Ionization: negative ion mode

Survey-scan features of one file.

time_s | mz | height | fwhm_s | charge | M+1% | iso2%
567 | 114.938 | 1.1e1 | 7 | - | - | -
568 | 183.016 | 1.2e1 | 16 | - | - | -
568 | 122.895 | 9.1e0 | 10 | - | - | -
568 | 157.863 | 6.1e0 | 3 | - | - | -
569 | 100.935 | 1.9e1 | 3 | - | - | -
569 | 151.873 | 4.1e0 | 5 | - | - | -
570 | 174.826 | 4.1e0 | 5 | - | - | -
571 | 145.930 | 1.4e1 | 9 | - | - | -
571 | 221.156 | 1.1e1 | 4 | - | - | -
571 | 104.928 | 4.1e0 | 3 | - | - | -
571 | 218.994 | 6.1e0 | 6 | - | - | -
572 | 206.978 | 1.8e1 | 7 | - | - | -
572 | 216.859 | 8.7e0 | 8 | - | - | -
572 | 160.851 | 1.3e1 | 4 | - | - | -
573 | 146.938 | 1.5e1 | 9 | - | - | -
573 | 180.864 | 6.3e0 | 3 | - | - | -
574 | 125.875 | 3.1e1 | 14 | - | - | -
574 | 170.840 | 9.1e0 | 3 | - | - | -
574 | 127.868 | 2.2e1 | 5 | - | - | -
574 | 162.982 | 1.8e1 | 12 | - | - | -
574 | 113.928 | 4.1e0 | 5 | - | - | -
575 | 134.896 | 2.0e1 | 7 | - | - | -
575 | 161.863 | 1.0e1 | 4 | - | - | -
575 | 199.849 | 1.2e1 | 4 | - | - | -
575 | 160.842 | 1.2e1 | 9 | - | - | -
575 | 517.136 | 4.1e0 | 6 | - | - | -
576 | 162.840 | 1.3e1 | 5 | - | - | -
576 | 183.012 | 1.0e1 | 3 | - | - | -
576 | 272.789 | 1.0e1 | 5 | - | - | -
577 | 145.928 | 1.5e1 | 10 | - | - | -
577 | 162.979 | 1.4e1 | 5 | - | - | -
577 | 218.979 | 4.1e0 | 5 | - | - | -
578 | 125.930 | 2.0e1 | 10 | - | - | -
578 | 339.198 | 9.1e0 | 4 | - | - | -
578 | 206.971 | 1.5e1 | 7 | - | - | -
578 | 215.866 | 6.1e0 | 5 | - | - | -
578 | 199.801 | 5.6e0 | 4 | - | - | -
579 | 183.014 | 1.1e1 | 3 | - | - | -
579 | 159.860 | 8.1e0 | 4 | - | - | -
579 | 117.928 | 2.9e1 | 24 | - | - | -
580 | 137.010 | 3.5e1 | 15 | - | - | -
580 | 187.851 | 1.6e1 | 8 | - | - | -
580 | 157.869 | 6.1e0 | 3 | - | - | -
580 | 199.859 | 1.1e1 | 3 | - | - | -
581 | 206.974 | 2.0e1 | 5 | - | - | -
581 | 118.927 | 1.2e1 | 10 | - | - | -
581 | 344.865 | 3.0e0 | 4 | - | - | -
581 | 134.894 | 2.4e1 | 9 | - | - | -
581 | 134.986 | 1.4e1 | 10 | - | - | -
581 | 218.864 | 1.2e1 | 4 | - | - | -
581 | 339.212 | 5.6e0 | 7 | - | - | -
582 | 127.875 | 1.9e1 | 6 | - | - | -
582 | 135.901 | 9.1e0 | 5 | - | - | -
582 | 272.785 | 1.5e1 | 4 | - | - | -
583 | 151.879 | 6.1e0 | 4 | - | - | -
583 | 172.870 | 8.1e0 | 2 | - | - | -
584 | 127.870 | 2.0e1 | 18 | - | - | -
584 | 162.983 | 1.4e1 | 16 | - | - | -
584 | 178.984 | 8.8e0 | 6 | - | - | -
584 | 122.900 | 8.1e0 | 3 | - | - | -
585 | 123.906 | 1.0e1 | 5 | - | - | -
585 | 112.987 | 6.1e0 | 5 | - | - | -
586 | 136.893 | 8.1e0 | 4 | - | - | -
586 | 174.879 | 1.7e1 | 6 | - | - | -
586 | 171.878 | 1.2e1 | 4 | - | - | -
587 | 117.926 | 2.5e1 | 3 | - | - | -
587 | 103.918 | 1.2e1 | 19 | - | - | -
587 | 125.875 | 2.8e1 | 5 | - | - | -
587 | 125.933 | 1.3e1 | 3 | - | - | -
587 | 141.865 | 9.9e0 | 5 | - | - | -
588 | 339.209 | 8.1e0 | 7 | - | - | -
588 | 144.921 | 1.2e1 | 10 | - | - | -
588 | 122.896 | 7.1e0 | 8 | - | - | -
589 | 137.009 | 3.7e1 | 35 | - | - | -
589 | 118.990 | 7.9e0 | 7 | - | - | -
589 | 146.939 | 1.8e1 | 4 | - | - | -
589 | 114.937 | 1.7e1 | 7 | - | - | -
590 | 172.865 | 1.0e1 | 4 | - | - | -
590 | 117.930 | 2.8e1 | 14 | - | - | -
590 | 486.282 | 9.1e0 | 4 | - | - | -
590 | 165.864 | 5.1e0 | 3 | - | - | -
591 | 531.287 | 2.9e1 | 4 | - | - | -
591 | 153.865 | 6.4e0 | 5 | - | - | -
592 | 173.866 | 1.9e1 | 3 | - | - | -
592 | 135.901 | 1.2e1 | 9 | - | - | -
593 | 125.927 | 2.3e1 | 4 | - | - | -
593 | 101.938 | 1.2e1 | 6 | - | - | -
593 | 339.200 | 1.1e1 | 4 | - | - | -
593 | 205.851 | 7.1e0 | 4 | - | - | -
593 | 124.890 | 4.1e0 | 4 | - | - | -
593 | 531.284 | 3.1e1 | 6 | - | - | -
593 | 103.919 | 1.1e1 | 6 | - | - | -
593 | 199.853 | 1.0e1 | 5 | - | - | -
593 | 126.935 | 6.4e0 | 5 | - | - | -
594 | 102.949 | 3.5e1 | 49 | - | - | -
594 | 137.006 | 2.8e1 | 5 | - | - | -
594 | 249.188 | 2.1e1 | 6 | - | - | -
594 | 143.867 | 4.1e0 | 7 | - | - | -
595 | 485.277 | 2.8e1 | 10 | - | - | -
595 | 207.835 | 1.1e1 | 3 | - | - | -
595 | 118.930 | 9.1e0 | 5 | - | - | -
596 | 216.861 | 7.3e0 | 4 | - | - | -
596 | 159.859 | 7.1e0 | 5 | - | - | -
596 | 160.844 | 1.4e1 | 3 | - | - | -
596 | 136.893 | 8.7e0 | 4 | - | - | -
597 | 125.874 | 3.4e1 | 14 | - | - | -
597 | 187.852 | 1.5e1 | 5 | - | - | -
597 | 183.015 | 1.3e1 | 14 | - | - | -
597 | 117.929 | 3.1e1 | 14 | - | - | -
597 | 129.874 | 7.3e0 | 5 | - | - | -
598 | 103.923 | 1.5e1 | 7 | - | - | -
598 | 173.870 | 1.4e1 | 7 | - | - | -
598 | 162.839 | 1.8e1 | 5 | - | - | -
598 | 172.837 | 1.0e1 | 4 | - | - | -
599 | 146.936 | 2.0e1 | 7 | - | - | -
599 | 174.870 | 1.3e1 | 4 | - | - | -
599 | 141.872 | 1.0e1 | 4 | - | - | -
599 | 112.982 | 1.0e1 | 6 | - | - | -
599 | 145.929 | 1.6e1 | 6 | - | - | -
599 | 379.773 | 6.1e0 | 5 | - | - | -
600 | 262.864 | 1.0e1 | 4 | - | - | -
600 | 172.869 | 6.5e0 | 8 | - | - | -
600 | 217.866 | 1.2e1 | 5 | - | - | -
600 | 122.896 | 7.1e0 | 4 | - | - | -
600 | 201.860 | 3.0e0 | 4 | - | - | -
601 | 206.977 | 1.6e1 | 10 | - | - | -
601 | 160.842 | 1.5e1 | 6 | - | - | -
601 | 262.864 | 1.0e1 | 4 | - | - | -
601 | 521.262 | 4.1e0 | 5 | - | - | -
602 | 102.950 | 2.6e1 | 6 | - | - | -
602 | 164.836 | 6.1e0 | 3 | - | - | -
602 | 183.013 | 1.2e1 | 6 | - | - | -
602 | 114.932 | 1.1e1 | 3 | - | - | -
602 | 190.925 | 8.1e0 | 10 | - | - | -
602 | 215.869 | 6.1e0 | 6 | - | - | -
603 | 676.362 | 2.4e1 | 6 | - | - | -
603 | 199.862 | 1.6e1 | 4 | - | - | -
604 | 127.876 | 1.7e1 | 4 | - | - | -
604 | 134.892 | 2.1e1 | 10 | - | - | -
604 | 174.878 | 1.5e1 | 9 | - | - | -
604 | 265.832 | 6.1e0 | 7 | - | - | -
605 | 134.897 | 2.4e1 | 7 | - | - | -
605 | 147.894 | 6.1e0 | 3 | - | - | -
606 | 160.845 | 1.4e1 | 4 | - | - | -
606 | 125.931 | 1.9e1 | 3 | - | - | -
606 | 145.928 | 1.4e1 | 2 | - | - | -
606 | 141.868 | 1.2e1 | 4 | - | - | -
606 | 207.839 | 8.1e0 | 6 | - | - | -
606 | 168.982 | 3.7e0 | 5 | - | - | -
607 | 721.367 | 2.8e1 | 12 | - | - | -
607 | 178.974 | 7.9e0 | 8 | - | - | -
608 | 102.947 | 2.9e1 | 11 | - | - | -
608 | 127.871 | 2.0e1 | 6 | - | - | -
608 | 197.807 | 1.8e1 | 6 | - | - | -
609 | 101.933 | 1.4e1 | 3 | - | - | -
609 | 172.832 | 1.1e1 | 4 | - | - | -
609 | 176.835 | 5.1e0 | 5 | - | - | -
609 | 676.365 | 1.9e1 | 11 | 1 | 32 | -
609 | 272.785 | 1.2e1 | 2 | - | - | -
609 | 138.016 | 4.1e0 | 8 | - | - | -
610 | 287.792 | 6.1e0 | 4 | - | - | -
610 | 531.286 | 1.6e1 | 10 | - | - | -
610 | 125.930 | 1.3e1 | 3 | - | - | -
610 | 112.984 | 1.1e1 | 8 | - | - | -
611 | 173.869 | 1.6e1 | 13 | - | - | -
611 | 249.192 | 6.2e0 | 4 | - | - | -
612 | 162.842 | 1.6e1 | 3 | - | - | -
612 | 162.982 | 1.2e1 | 5 | - | - | -
612 | 103.917 | 1.5e1 | 4 | - | - | -
612 | 199.808 | 8.1e0 | 3 | - | - | -
612 | 123.902 | 7.2e0 | 6 | - | - | -
613 | 677.354 | 6.1e0 | 6 | - | - | -
613 | 145.928 | 1.9e1 | 4 | - | - | -
613 | 135.899 | 1.2e1 | 7 | - | - | -
613 | 189.861 | 6.4e0 | 7 | - | - | -
614 | 136.886 | 1.0e1 | 5 | - | - | -
614 | 122.895 | 8.9e0 | 7 | - | - | -
614 | 118.994 | 7.1e0 | 9 | - | - | -
614 | 134.892 | 2.8e1 | 6 | - | - | -
614 | 126.934 | 5.1e0 | 4 | - | - | -
615 | 249.160 | 2.2e1 | 4 | - | - | -
615 | 150.913 | 3.0e0 | 4 | - | - | -
617 | 162.841 | 1.8e1 | 5 | - | - | -
617 | 187.859 | 1.1e1 | 5 | - | - | -
618 | 102.948 | 3.4e1 | 5 | - | - | -
618 | 100.930 | 2.7e1 | 8 | - | - | -
618 | 172.871 | 1.2e1 | 5 | - | - | -
619 | 531.282 | 1.9e1 | 6 | - | - | -
619 | 176.845 | 4.5e0 | 3 | - | - | -
619 | 151.923 | 4.1e0 | 5 | - | - | -
620 | 137.011 | 3.3e1 | 5 | - | - | -
620 | 118.992 | 1.2e1 | 5 | - | - | -
620 | 262.859 | 1.1e1 | 3 | - | - | -
620 | 198.856 | 6.1e0 | 4 | - | - | -
620 | 189.849 | 5.1e0 | 5 | - | - | -
621 | 485.276 | 1.9e1 | 5 | - | - | -
622 | 100.935 | 3.6e1 | 8 | - | - | -
622 | 675.360 | 2.8e1 | 8 | - | - | -
622 | 103.919 | 1.4e1 | 11 | - | - | -
622 | 136.892 | 1.2e1 | 3 | - | - | -
622 | 145.932 | 1.7e1 | 19 | - | - | -
622 | 135.903 | 9.0e0 | 6 | - | - | -
623 | 125.932 | 2.0e1 | 6 | - | - | -
623 | 183.017 | 1.6e1 | 5 | - | - | -
623 | 147.893 | 5.1e0 | 7 | - | - | -
623 | 227.787 | 3.0e0 | 4 | - | - | -
624 | 114.932 | 1.5e1 | 3 | - | - | -
624 | 146.941 | 1.4e1 | 4 | - | - | -
624 | 197.810 | 1.2e1 | 6 | - | - | -
624 | 209.829 | 5.1e0 | 9 | - | - | -
625 | 405.273 | 5.1e0 | 4 | - | - | -
625 | 168.991 | 4.1e0 | 8 | - | - | -
625 | 143.869 | 7.1e0 | 4 | - | - | -
625 | 164.841 | 7.1e0 | 8 | - | - | -
626 | 125.877 | 3.2e1 | 4 | - | - | -
626 | 123.908 | 5.1e0 | 6 | - | - | -
626 | 306.759 | 5.1e0 | 4 | - | - | -
626 | 117.928 | 3.4e1 | 15 | - | - | -
626 | 195.813 | 1.2e1 | 6 | - | - | -
627 | 144.923 | 1.6e1 | 3 | - | - | -
627 | 206.977 | 1.5e1 | 12 | - | - | -
627 | 134.895 | 2.5e1 | 12 | - | - | -
627 | 216.853 | 9.1e0 | 7 | - | - | -
627 | 187.847 | 6.1e0 | 5 | - | - | -
628 | 675.351 | 2.1e1 | 3 | 1 | 48 | -
628 | 178.974 | 1.0e1 | 5 | - | - | -
628 | 197.865 | 6.1e0 | 5 | - | - | -
628 | 113.932 | 5.2e0 | 4 | - | - | -
628 | 125.928 | 2.3e1 | 10 | - | - | -
628 | 160.841 | 1.7e1 | 6 | - | - | -
629 | 187.852 | 1.3e1 | 5 | - | - | -
629 | 101.939 | 7.1e0 | 5 | - | - | -
630 | 218.871 | 9.1e0 | 6 | - | - | -
630 | 118.992 | 9.1e0 | 15 | - | - | -
630 | 153.872 | 8.1e0 | 3 | - | - | -
630 | 162.983 | 1.3e1 | 5 | - | - | -
631 | 207.835 | 1.5e1 | 7 | - | - | -
631 | 405.276 | 1.3e1 | 5 | - | - | -
631 | 123.905 | 9.8e0 | 4 | - | - | -
631 | 101.935 | 9.1e0 | 11 | - | - | -
632 | 100.932 | 3.2e1 | 10 | - | - | -
632 | 127.868 | 2.0e1 | 10 | - | - | -
632 | 146.941 | 1.7e1 | 4 | - | - | -
632 | 170.829 | 1.3e1 | 4 | - | - | -
632 | 160.838 | 1.3e1 | 3 | - | - | -
632 | 217.863 | 1.1e1 | 4 | - | - | -
632 | 151.878 | 7.1e0 | 3 | - | - | -
633 | 103.920 | 1.2e1 | 6 | - | - | -
634 | 339.207 | 9.1e0 | 5 | - | - | -
634 | 241.795 | 3.0e0 | 3 | - | - | -
634 | 137.012 | 2.5e1 | 5 | - | - | -
634 | 199.855 | 1.6e1 | 8 | - | - | -
636 | 160.845 | 2.2e1 | 4 | - | - | -
636 | 206.971 | 1.9e1 | 6 | - | - | -
636 | 162.843 | 1.8e1 | 9 | - | - | -
636 | 609.289 | 3.0e0 | 3 | - | - | -
636 | 146.938 | 1.8e1 | 7 | - | - | -
636 | 172.871 | 1.7e1 | 4 | - | - | -
636 | 183.014 | 1.3e1 | 5 | - | - | -
637 | 114.932 | 1.6e1 | 6 | - | - | -
637 | 144.925 | 1.4e1 | 6 | - | - | -
638 | 117.931 | 2.8e1 | 8 | - | - | -
638 | 675.360 | 2.8e1 | 9 | - | - | -
638 | 272.788 | 1.2e1 | 4 | - | - | -
639 | 137.008 | 3.5e1 | 31 | - | - | -
639 | 141.869 | 8.9e0 | 5 | - | - | -
639 | 206.832 | 8.1e0 | 5 | - | - | -
639 | 132.905 | 3.0e0 | 3 | - | - | -
639 | 155.859 | 9.1e0 | 4 | - | - | -
640 | 120.907 | 3.0e0 | 4 | - | - | -
640 | 103.920 | 1.7e1 | 9 | - | - | -
640 | 216.850 | 1.3e1 | 4 | - | - | -
640 | 151.872 | 7.1e0 | 4 | - | - | -
641 | 127.871 | 2.2e1 | 9 | - | - | -
641 | 262.857 | 1.0e1 | 7 | - | - | -
641 | 195.809 | 1.5e1 | 4 | - | - | -
641 | 159.878 | 7.1e0 | 5 | - | - | -
642 | 170.839 | 1.2e1 | 3 | - | - | -
642 | 187.977 | 4.1e0 | 4 | - | - | -
642 | 100.932 | 3.3e1 | 12 | - | - | -
642 | 265.149 | 1.6e1 | 5 | - | - | -
642 | 118.998 | 6.1e0 | 3 | - | - | -
642 | 126.938 | 4.1e0 | 6 | - | - | -
643 | 112.989 | 1.1e1 | 9 | - | - | -
643 | 125.926 | 2.2e1 | 17 | - | - | -
643 | 405.269 | 1.4e1 | 6 | - | - | -
644 | 218.874 | 7.8e0 | 4 | - | - | -
644 | 190.922 | 5.6e0 | 4 | - | - | -
645 | 161.863 | 1.6e1 | 6 | - | - | -
645 | 162.985 | 1.2e1 | 5 | - | - | -
645 | 155.874 | 6.8e0 | 7 | - | - | -
645 | 125.875 | 3.2e1 | 3 | - | - | -
645 | 162.838 | 1.7e1 | 4 | - | - | -
645 | 122.893 | 4.1e0 | 6 | - | - | -
646 | 127.874 | 2.0e1 | 14 | - | - | -
646 | 159.869 | 1.3e1 | 4 | - | - | -
646 | 163.853 | 1.2e1 | 3 | - | - | -
646 | 175.870 | 3.0e0 | 3 | - | - | -
647 | 170.834 | 1.3e1 | 5 | - | - | -
648 | 174.875 | 1.6e1 | 6 | - | - | -
648 | 144.921 | 1.6e1 | 4 | - | - | -
648 | 118.928 | 8.1e0 | 6 | - | - | -
648 | 227.798 | 4.1e0 | 4 | - | - | -
649 | 135.899 | 1.1e1 | 5 | - | - | -
649 | 205.845 | 7.8e0 | 7 | - | - | -
649 | 207.834 | 9.0e0 | 7 | - | - | -
650 | 172.832 | 1.3e1 | 3 | - | - | -
650 | 141.869 | 8.1e0 | 4 | - | - | -
650 | 123.903 | 6.1e0 | 3 | - | - | -
651 | 485.285 | 8.1e0 | 4 | - | - | -
651 | 174.828 | 7.1e0 | 5 | - | - | -
652 | 208.835 | 6.1e0 | 6 | - | - | -
652 | 127.871 | 2.6e1 | 10 | - | - | -
652 | 168.836 | 8.1e0 | 7 | - | - | -
652 | 118.994 | 5.1e0 | 3 | - | - | -
653 | 122.898 | 9.1e0 | 4 | - | - | -
653 | 208.824 | 6.1e0 | 5 | - | - | -
653 | 178.973 | 6.8e0 | 4 | - | - | -
654 | 176.848 | 7.1e0 | 7 | - | - | -
654 | 178.852 | 4.1e0 | 6 | - | - | -
654 | 158.938 | 3.0e0 | 3 | - | - | -
655 | 160.840 | 1.7e1 | 5 | - | - | -
655 | 141.872 | 7.9e0 | 4 | - | - | -
655 | 206.976 | 1.4e1 | 6 | - | - | -
655 | 159.871 | 8.1e0 | 5 | - | - | -
655 | 187.855 | 8.1e0 | 4 | - | - | -
656 | 117.926 | 2.3e1 | 5 | - | - | -
656 | 199.855 | 1.5e1 | 4 | - | - | -
656 | 118.926 | 1.4e1 | 9 | - | - | -
656 | 195.809 | 1.2e1 | 7 | - | - | -
657 | 112.989 | 1.0e1 | 3 | - | - | -
657 | 129.876 | 7.1e0 | 4 | - | - | -
658 | 102.949 | 3.1e1 | 11 | - | - | -
658 | 125.929 | 2.1e1 | 10 | - | - | -
659 | 199.805 | 1.2e1 | 4 | - | - | -
659 | 216.855 | 9.1e0 | 4 | - | - | -
659 | 187.853 | 9.0e0 | 3 | - | - | -
659 | 153.873 | 8.1e0 | 6 | - | - | -
659 | 134.897 | 2.5e1 | 8 | - | - | -
659 | 206.976 | 1.4e1 | 6 | - | - | -
660 | 146.941 | 1.5e1 | 4 | - | - | -
660 | 183.016 | 1.2e1 | 13 | - | - | -
660 | 178.979 | 7.1e0 | 8 | - | - | -
660 | 125.875 | 3.2e1 | 21 | - | - | -
661 | 197.814 | 1.9e1 | 6 | - | - | -
661 | 114.932 | 1.6e1 | 5 | - | - | -
661 | 189.862 | 1.0e1 | 3 | - | - | -
661 | 161.873 | 9.3e0 | 4 | - | - | -
661 | 219.860 | 4.1e0 | 4 | - | - | -
661 | 134.892 | 2.6e1 | 5 | - | - | -
661 | 200.858 | 1.3e1 | 7 | - | - | -
662 | 137.012 | 2.5e1 | 3 | - | - | -
662 | 160.843 | 1.8e1 | 8 | - | - | -
662 | 170.834 | 1.2e1 | 4 | - | - | -
662 | 136.894 | 1.1e1 | 4 | - | - | -
663 | 145.933 | 1.2e1 | 3 | - | - | -
663 | 207.838 | 1.1e1 | 6 | - | - | -
663 | 175.874 | 5.1e0 | 5 | - | - | -
664 | 218.875 | 1.1e1 | 4 | - | - | -
664 | 177.845 | 7.1e0 | 5 | - | - | -
664 | 146.933 | 1.4e1 | 5 | - | - | -
665 | 137.009 | 2.7e1 | 11 | - | - | -
665 | 136.868 | 4.1e0 | 4 | - | - | -
666 | 114.934 | 1.9e1 | 6 | - | - | -
666 | 112.990 | 7.6e0 | 6 | - | - | -
666 | 179.860 | 4.2e0 | 5 | - | - | -
666 | 272.798 | 1.3e1 | 5 | - | - | -
667 | 146.939 | 1.4e1 | 9 | - | - | -
667 | 164.836 | 1.1e1 | 3 | - | - | -
667 | 122.896 | 8.1e0 | 4 | - | - | -
667 | 159.868 | 1.5e1 | 4 | - | - | -
667 | 243.799 | 3.0e0 | 4 | - | - | -
668 | 118.930 | 1.3e1 | 4 | - | - | -
668 | 136.899 | 1.2e1 | 6 | - | - | -
668 | 118.991 | 1.0e1 | 6 | - | - | -
668 | 162.840 | 1.5e1 | 7 | - | - | -
668 | 197.856 | 7.9e0 | 5 | - | - | -
668 | 190.930 | 5.1e0 | 5 | - | - | -
669 | 183.024 | 8.7e0 | 2 | - | - | -
669 | 218.871 | 7.1e0 | 3 | - | - | -
669 | 143.869 | 7.1e0 | 8 | - | - | -
670 | 144.925 | 1.3e1 | 9 | - | - | -
670 | 135.898 | 8.1e0 | 8 | - | - | -
671 | 117.926 | 2.3e1 | 6 | - | - | -
671 | 199.853 | 1.5e1 | 8 | - | - | -
671 | 173.862 | 8.9e0 | 4 | - | - | -
671 | 113.928 | 8.1e0 | 7 | - | - | -
672 | 195.811 | 1.5e1 | 14 | - | - | -
672 | 103.918 | 1.3e1 | 4 | - | - | -
672 | 161.866 | 1.3e1 | 4 | - | - | -
672 | 122.896 | 5.1e0 | 8 | - | - | -
673 | 114.938 | 2.1e1 | 3 | - | - | -
673 | 157.872 | 6.1e0 | 5 | - | - | -
674 | 134.896 | 2.9e1 | 15 | - | - | -
674 | 136.891 | 1.1e1 | 4 | - | - | -
674 | 141.870 | 9.1e0 | 9 | - | - | -
675 | 207.840 | 1.2e1 | 8 | - | - | -
675 | 112.987 | 9.3e0 | 4 | - | - | -
675 | 168.846 | 8.1e0 | 7 | - | - | -
675 | 113.923 | 6.1e0 | 5 | - | - | -
